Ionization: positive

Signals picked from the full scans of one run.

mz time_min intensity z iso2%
154.965 6.41 4.0e1 - -
100.958 6.41 2.9e1 - -
689.287 6.41 2.3e1 - -
159.968 6.41 1.7e1 - -
706.282 6.41 1.1e1 - -
189.924 6.41 1.0e1 - -
163.111 6.41 1.0e1 - -
177.053 6.43 3.6e1 - -
722.274 6.43 1.8e1 - -
119.959 6.43 1.7e1 - -
191.145 6.43 1.6e1 - -
155.002 6.46 2.2e1 - -
631.280 6.46 1.9e1 - -
110.975 6.46 1.5e1 - -
301.855 6.46 1.1e1 - -
223.061 6.46 9.1e0 - -
106.906 6.46 6.1e0 - -
108.962 6.48 2.7e1 - -
135.969 6.48 2.2e1 - -
158.007 6.48 1.9e1 - -
295.888 6.48 1.4e1 - -
161.967 6.48 6.1e0 - -
114.963 6.50 3.3e1 - -
128.950 6.50 2.5e1 - -
126.970 6.50 2.0e1 - -
306.884 6.50 1.3e1 - -
155.968 6.50 1.1e1 - -
101.091 6.50 8.1e0 - -
174.958 6.50 7.1e0 - -
333.832 6.50 6.1e0 - -
243.880 6.51 2.5e1 - -
142.994 6.51 1.7e1 - -
112.958 6.53 3.2e1 - -
297.075 6.53 2.3e1 - -
298.858 6.53 1.6e1 - -
313.900 6.53 1.6e1 - -
183.923 6.53 1.5e1 - -
187.985 6.53 8.1e0 - -
187.923 6.55 3.0e1 - -
127.967 6.55 5.1e0 - -
